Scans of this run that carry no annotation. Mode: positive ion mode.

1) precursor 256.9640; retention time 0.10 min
Mass	I
57.070	69
60.083	124
98.975	354
102.093	48
112.923	76
131.078	39
134.093	62
154.932	55
172.942	148
173.127	163
214.950	97
240.130	46
240.155	37
256.964	999

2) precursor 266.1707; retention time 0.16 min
Mass	I
121.030	12
122.033	31
149.022	326
150.026	365
164.953	54
165.003	63
181.012	15
182.964	40
192.957	32
199.020	10
206.088	45
224.102	19
231.157	11
266.172	999

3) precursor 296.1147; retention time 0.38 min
Mass	I
96.921	215
98.918	111
104.106	68
112.895	76
114.892	999
116.890	908
136.937	81
138.937	129
178.923	74
214.835	71
236.042	166
236.881	73
236.991	183
238.879	121

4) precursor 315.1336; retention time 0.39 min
Mass	I
112.895	228
114.893	482
116.890	220
150.952	62
150.977	999
151.950	211
232.809	101
232.984	136
233.053	181
233.073	152
256.849	65
269.130	110
274.933	336
315.129	362

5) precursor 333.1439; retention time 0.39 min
Mass	I
136.939	999
234.916	623

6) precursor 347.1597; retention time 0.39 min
Mass	I
112.894	233
114.893	409
116.891	86
136.940	175
151.950	175
166.949	999
227.123	68
248.780	163
249.089	107
264.927	190
265.022	80
265.057	73
270.831	83
272.828	74

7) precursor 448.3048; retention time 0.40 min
Mass	I
112.895	810
114.892	56
120.965	122
136.939	124
186.995	68
202.968	414
268.830	364
268.998	57
276.902	69
284.803	56
284.972	999
292.875	952
308.848	47
366.972	66

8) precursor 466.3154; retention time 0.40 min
Mass	I
112.895	786
114.892	632
136.939	999
138.937	524
218.942	361
270.827	573
284.970	297
286.802	304
292.874	601
294.872	724
300.945	541
301.948	779
302.943	878
310.845	313

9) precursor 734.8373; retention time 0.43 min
Mass	I
136.939	131
218.942	149
276.900	232
292.875	831
300.943	173
316.919	257
456.881	413
472.856	279
538.883	232
554.857	571
570.831	190
578.904	159
636.861	399
734.836	999

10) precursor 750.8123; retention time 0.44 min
Mass	I
136.939	135
218.942	136
234.916	122
292.875	999
308.849	134
316.920	297
456.880	220
472.855	589
488.828	167
496.900	130
554.857	447
570.830	587
652.833	449
750.810	896

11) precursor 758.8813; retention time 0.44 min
Mass	I
136.939	191
218.942	309
234.916	168
300.945	496
316.919	774
398.922	282
464.953	129
480.925	694
496.899	341
562.927	369
578.901	881
594.875	214
660.905	401
758.881	999

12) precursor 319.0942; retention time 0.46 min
Mass	I
94.929	47
136.939	505
138.937	999
218.943	233
220.941	448
234.916	24
236.915	234
274.909	37
301.216	21
319.094	538

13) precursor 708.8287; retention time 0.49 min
Mass	I
136.940	323
176.875	220
218.944	172
234.915	535
316.919	430
332.891	493
414.897	505
453.169	418
511.121	154
512.789	164
512.875	680
528.796	147
610.852	999
708.822	531

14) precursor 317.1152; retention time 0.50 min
Mass	I
136.939	999
218.942	390
234.916	180
235.048	32
317.115	404

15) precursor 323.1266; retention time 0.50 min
Mass	I
98.925	24
114.897	55
141.070	22
162.903	31
241.078	38
249.149	29
262.978	78
263.124	29
273.183	20
287.200	20
291.162	21
305.247	32
306.279	42
323.125	999

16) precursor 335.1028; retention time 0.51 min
Mass	I
94.930	27
112.894	13
136.940	212
138.937	172
160.901	13
176.874	73
178.870	22
192.905	17
234.914	78
236.914	220
236.938	23
252.916	18
290.884	24
335.101	999

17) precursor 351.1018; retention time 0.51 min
Mass	I
104.992	35
112.895	34
136.940	10
138.935	10
186.993	105
252.917	55
253.081	14
268.828	71
268.998	246
288.906	22
290.835	22
315.236	16
333.239	32
351.098	999

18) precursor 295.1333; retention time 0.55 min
Mass	I
81.069	50
105.069	118
114.893	93
127.037	74
133.064	999
136.939	162
149.023	65
158.047	55
162.037	73
163.115	47
165.131	47
193.132	46
277.106	61
277.213	223

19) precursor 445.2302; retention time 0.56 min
Mass	I
59.062	277
105.032	61
134.095	46
194.117	246
224.104	130
239.052	25
252.105	39
271.202	58
280.925	66
325.168	69
347.157	272
363.133	179
385.194	32
445.232	999

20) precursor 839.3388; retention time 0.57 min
Mass	I
425.135	287
453.166	999
839.339	117

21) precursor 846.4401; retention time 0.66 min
Mass	I
119.085	138
135.079	37
281.137	77
415.210	999
432.237	473
846.441	187

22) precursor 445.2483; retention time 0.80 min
Mass	I
59.062	222
119.086	13
120.089	17
239.048	18
385.202	30
409.322	46
445.246	999

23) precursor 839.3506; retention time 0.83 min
Mass	I
425.148	443
453.166	999
839.354	276

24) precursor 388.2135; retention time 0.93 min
Mass	I
129.053	167
163.076	86
175.014	197
231.076	104
259.071	99
315.134	984
321.242	74
343.149	63
353.267	103
371.195	714
371.224	162
371.265	119
371.315	204
388.211	999

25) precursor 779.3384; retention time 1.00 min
Mass	I
363.967	31
365.135	506
381.111	47
435.162	22
436.158	32
437.149	57
437.193	999
779.345	227

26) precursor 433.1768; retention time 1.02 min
Mass	I
107.084	27
119.085	999
120.088	204
133.065	38
135.080	174
136.084	95
281.137	53
282.140	76
351.096	121
373.174	28
392.169	83
415.211	29
416.214	875
433.177	914

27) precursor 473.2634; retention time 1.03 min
Mass	I
59.062	300
88.077	7
391.164	9
391.192	8
428.209	7
473.265	999

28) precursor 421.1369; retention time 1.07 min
Mass	I
256.975	61
256.997	51
262.982	51
318.999	23
321.145	80
337.177	12
338.967	179
347.261	24
361.205	24
361.234	72
421.139	999

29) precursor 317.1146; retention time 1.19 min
Mass	I
95.086	28
98.975	32
121.028	56
149.023	127
196.960	18
214.952	33
256.963	226
271.174	21
281.258	16
282.251	91
285.144	16
292.984	22
300.262	120
317.114	999

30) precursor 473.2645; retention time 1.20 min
Mass	I
59.062	300
119.086	9
456.233	22
473.262	999

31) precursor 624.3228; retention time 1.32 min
Mass	I
86.097	32
104.106	253
105.109	47
146.982	31
461.202	342
483.247	386
503.181	26
507.248	203
542.320	999
550.350	27
564.303	179
566.319	416
607.272	57
624.324	843

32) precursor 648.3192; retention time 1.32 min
Mass	I
88.115	22
104.106	186
262.081	22
383.256	59
451.164	28
485.204	282
507.246	473
531.243	83
558.284	24
561.269	36
566.320	999
588.301	169
590.321	186
648.322	693

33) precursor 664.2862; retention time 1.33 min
Mass	I
104.108	44
203.010	57
262.079	65
473.165	54
485.204	54
507.240	175
523.220	141
550.324	58
560.284	73
561.192	643
566.323	201
582.286	263
590.321	194
664.287	999

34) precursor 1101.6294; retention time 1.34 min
Mass	I
499.219	19
507.249	10
523.220	19
542.321	15
558.295	130
566.321	10
582.292	154
647.450	5
1085.653	20
1098.041	5
1101.628	999

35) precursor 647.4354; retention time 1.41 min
Mass	I
100.111	6
104.107	169
119.084	6
347.200	8
461.290	18
462.284	16
507.245	12
520.332	8
521.345	15
548.268	17
587.281	9
629.283	42
630.281	9
647.438	999

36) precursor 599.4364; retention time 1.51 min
Mass	I
104.107	157
133.085	7
184.072	67
185.075	10
273.178	31
415.253	34
483.249	12
489.115	8
496.250	10
518.314	17
539.256	7
542.321	34
543.316	13
599.437	999

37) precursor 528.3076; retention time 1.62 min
Mass	I
86.098	205
104.107	356
124.999	166
184.072	939
240.098	442
339.289	999
345.297	459
387.285	195
469.265	312
469.290	631
478.325	303
499.287	155
504.347	178
510.301	268

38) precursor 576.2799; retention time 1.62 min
Mass	I
100.111	21
104.106	95
146.983	49
313.277	44
459.245	586
477.220	85
517.289	32
518.320	999
576.279	876

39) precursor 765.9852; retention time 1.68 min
Mass	I
104.106	35
459.249	198
460.248	33
518.320	999
519.324	167
765.984	148

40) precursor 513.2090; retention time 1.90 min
Mass	I
186.077	22
250.983	22
457.151	999
513.213	321

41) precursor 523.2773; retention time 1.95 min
Mass	I
86.096	34
104.107	211
105.110	52
124.999	60
166.061	24
184.073	999
185.076	260
258.109	26
340.292	39
505.348	394
521.674	23

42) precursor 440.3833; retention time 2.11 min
Mass	I
89.061	138
90.062	40
91.064	42
133.085	175
134.089	139
135.089	72
239.148	300
240.151	628
241.154	684
297.224	32
320.199	61
422.358	57
423.359	498
440.384	999

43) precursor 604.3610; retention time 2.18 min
Mass	I
74.098	189
119.087	15
125.001	14
133.064	10
184.073	73
326.213	10
386.175	17
485.722	13
487.279	67
531.272	70
544.337	25
546.351	172
586.432	10
604.362	999

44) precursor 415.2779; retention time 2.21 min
Mass	I
119.085	76
295.194	999
313.205	322
331.214	30
355.216	106
355.250	51
373.261	24
415.281	347

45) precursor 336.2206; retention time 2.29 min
Mass	I
151.098	34
295.193	999
313.203	400
319.286	100
331.216	53
336.221	64

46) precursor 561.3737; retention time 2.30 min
Mass	I
97.079	7
104.107	14
377.096	9
398.302	29
434.328	14
455.125	28
479.331	10
501.240	55
502.237	22
503.247	10
553.239	21
561.376	999

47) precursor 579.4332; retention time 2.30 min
Mass	I
301.140	396
301.210	468
373.162	10
519.214	13
534.291	11
579.435	999

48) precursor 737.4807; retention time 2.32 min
Mass	I
301.209	27
377.190	9
459.200	30
546.353	16
655.423	142
677.398	24
677.431	12
721.500	88
737.479	999

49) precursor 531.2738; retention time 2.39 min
Mass	I
111.044	17
119.085	685
133.064	129
235.147	38
237.163	14
243.101	16
263.127	35
279.122	24
307.119	54
397.202	80
411.180	83
471.305	30
472.308	113
531.273	999

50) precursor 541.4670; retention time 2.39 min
Mass	I
89.060	190
90.064	35
133.085	378
134.089	129
177.112	177
178.115	93
221.137	48
239.147	34
283.173	47
284.179	39
327.200	900
328.204	999
481.200	41
524.424	298

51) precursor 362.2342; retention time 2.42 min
Mass	I
321.209	999
339.221	229
362.231	45

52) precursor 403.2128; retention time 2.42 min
Mass	I
139.000	11
184.075	12
282.140	21
282.989	15
284.270	49
321.210	203
339.219	90
343.198	92
354.263	6
361.203	82
385.303	27
403.212	999

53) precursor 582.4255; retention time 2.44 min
Mass	I
104.106	23
184.072	170
300.287	21
441.764	124
506.362	64
524.369	999
582.422	112

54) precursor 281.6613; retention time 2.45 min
Mass	I
112.990	367
118.920	295
133.101	206
135.921	182
136.936	215
149.022	585
150.025	681
151.029	568
152.030	324
162.946	631
180.976	273
184.072	999
192.955	415
240.098	245

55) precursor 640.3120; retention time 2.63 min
Mass	I
338.027	11
339.029	23
340.032	11
394.088	11
395.092	23
396.094	14
471.122	15
472.124	13
526.183	14
527.187	52
528.187	98
583.247	128
584.252	397
640.315	999

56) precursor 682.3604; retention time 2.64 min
Mass	I
337.026	9
393.089	6
525.180	29
581.242	115
622.325	8
637.304	225
682.363	999

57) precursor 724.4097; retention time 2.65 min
Mass	I
88.078	755
88.114	999
581.244	70
637.304	137
722.046	52

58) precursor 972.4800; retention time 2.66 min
Mass	I
581.243	130
637.306	999
638.309	189
654.332	267
655.336	57
972.481	168

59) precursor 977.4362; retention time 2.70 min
Mass	I
659.286	999
659.787	29
660.290	189
977.435	683

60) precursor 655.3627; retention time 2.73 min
Mass	I
337.024	21
393.086	22
525.180	39
526.183	101
581.242	85
582.246	409
637.305	31
638.308	999

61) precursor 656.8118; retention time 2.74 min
Mass	I
525.179	92
526.185	74
527.186	61
528.186	43
581.243	374
582.245	195
583.248	164
584.249	262
637.304	999
638.308	270
639.310	345
640.313	989
654.330	132
656.808	239

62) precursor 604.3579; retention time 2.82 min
Mass	I
74.097	315
88.112	7
119.085	27
133.066	8
263.127	8
325.270	18
326.275	18
397.200	16
487.279	41
531.273	83
546.351	76
604.361	999

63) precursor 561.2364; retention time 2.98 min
Mass	I
104.108	12
146.979	12
356.321	12
501.117	6
501.289	24
502.298	101
502.324	6
525.888	6
561.238	999

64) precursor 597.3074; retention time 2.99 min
Mass	I
59.062	132
455.134	236
465.229	17
473.145	11
537.280	93
597.308	999

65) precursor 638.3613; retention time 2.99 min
Mass	I
100.112	138
159.079	26
337.022	71
393.086	46
469.119	35
470.123	59
525.181	50
526.185	186
539.252	118
553.257	40
581.243	118
582.244	783
621.308	29
638.356	999

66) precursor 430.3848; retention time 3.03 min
Mass	I
88.076	21
88.113	44
185.153	25
310.212	30
310.293	22
311.293	831
349.272	57
381.299	59
395.313	34
412.285	49
412.357	21
413.322	29
413.365	26
430.387	999

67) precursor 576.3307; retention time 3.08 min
Mass	I
88.111	23
102.135	22
119.084	346
133.063	73
135.081	24
263.125	133
307.115	60
397.198	112
411.178	99
531.272	999
576.330	471

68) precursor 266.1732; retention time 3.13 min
Mass	I
94.040	33
121.024	37
121.062	19
122.032	19
137.131	30
149.023	423
150.025	537
181.096	34
206.088	18
266.172	999

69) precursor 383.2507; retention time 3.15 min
Mass	I
323.225	999
341.236	318
359.245	34
383.254	242

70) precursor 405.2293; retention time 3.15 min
Mass	I
323.225	999
327.298	51
341.234	385
345.216	125
359.248	96
364.252	72
387.330	28
405.227	935

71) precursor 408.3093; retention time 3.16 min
Mass	I
149.023	171
195.120	332
221.172	344
250.176	350
266.166	63
304.898	68
307.247	513
350.310	326
362.304	135
367.286	136
373.308	50
391.343	221
406.289	52
408.312	999

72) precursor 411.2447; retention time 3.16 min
Mass	I
133.064	53
323.228	29
329.242	792
333.292	41
351.308	999
361.305	45
411.247	779

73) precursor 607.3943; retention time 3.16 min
Mass	I
262.981	32
301.137	197
323.225	394
329.240	99
341.235	158
487.222	77
547.172	19
547.240	97
547.349	35
547.373	59
549.303	16
575.470	16
607.391	999

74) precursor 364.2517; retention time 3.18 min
Mass	I
203.052	32
253.254	38
254.254	66
255.258	78
272.265	31
273.267	33
323.223	999
327.289	54
328.286	38
329.294	456
341.237	336
347.306	247
359.247	45
364.250	29

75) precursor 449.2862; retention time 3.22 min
Mass	I
104.992	90
315.227	97
367.283	999
389.266	226
407.264	22
449.285	312

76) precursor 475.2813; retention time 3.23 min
Mass	I
148.997	62
209.117	15
251.045	107
251.054	23
253.140	17
307.106	125
327.287	35
363.171	234
390.314	28
415.260	73
415.345	15
419.235	150
457.360	103
475.281	999

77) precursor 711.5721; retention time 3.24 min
Mass	I
329.244	67
367.281	999
399.297	22
651.540	153
694.364	21
711.570	36

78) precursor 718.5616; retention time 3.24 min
Mass	I
184.071	34
186.077	5
329.251	27
330.248	14
367.282	33
603.525	19
658.389	10
659.291	10
718.565	999

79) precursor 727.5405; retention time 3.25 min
Mass	I
309.210	110
323.225	31
327.219	30
383.245	46
443.268	162
607.498	26
667.518	999
727.543	66

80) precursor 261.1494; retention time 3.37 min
Mass	I
98.975	999
99.978	242
116.987	98
131.086	61
140.001	422
140.979	112
141.004	220
158.995	69
159.031	461
159.999	84
160.034	393
177.041	70
201.063	181
244.199	55

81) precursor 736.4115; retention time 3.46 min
Mass	I
100.111	104
353.185	12
581.279	55
637.340	435
734.012	11
734.052	14
736.409	999

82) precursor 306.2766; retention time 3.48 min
Mass	I
88.113	289
107.073	106
145.121	62
155.007	32
219.171	303
227.207	116
289.235	174
289.271	87
306.277	999

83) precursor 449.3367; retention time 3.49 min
Mass	I
59.063	999
95.085	47
141.091	28
184.079	49
375.320	46
413.336	73
431.390	99

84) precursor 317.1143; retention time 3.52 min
Mass	I
98.975	146
136.925	81
149.021	63
256.962	999
274.975	323
275.225	57
298.972	30
300.138	120
317.114	193

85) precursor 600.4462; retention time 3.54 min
Mass	I
133.086	26
177.089	351
415.233	69
540.182	13
541.324	205
583.437	14
600.447	999

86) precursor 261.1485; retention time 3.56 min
Mass	I
98.974	999
99.980	212
140.000	198
141.005	362
141.039	80
158.993	141
159.032	381
159.997	127
160.037	374
164.948	29
178.007	119
178.047	119
201.020	127

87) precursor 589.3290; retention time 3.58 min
Mass	I
59.062	178
59.071	23
507.235	17
531.276	7
589.327	999

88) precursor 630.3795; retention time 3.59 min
Mass	I
100.113	151
119.086	106
133.066	39
243.099	24
263.125	24
307.117	26
397.203	113
411.180	24
531.273	498
630.378	999

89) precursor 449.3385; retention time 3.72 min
Mass	I
59.062	999
184.071	20
350.086	28
389.342	59
417.330	31
431.388	97

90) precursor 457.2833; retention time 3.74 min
Mass	I
285.166	35
289.102	73
323.225	599
337.245	308
341.236	120
345.162	211
355.254	88
396.919	58
397.266	104
397.294	236
401.225	499
408.354	59
415.293	34
457.285	999

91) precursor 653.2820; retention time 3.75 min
Mass	I
329.096	24
353.002	12
385.162	13
409.066	22
413.263	10
485.098	13
541.156	126
541.245	8
580.267	15
597.218	256
597.299	21
636.328	77
651.175	13
653.283	999

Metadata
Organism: Ovis aries
Sample: dose: high; treatment: gestational BPA; material: plasma
Study: Metabolomics Workbench ST000686 - GNPS - Lipodomics and Gestational bisphenol A (BPA) exposure
Accession: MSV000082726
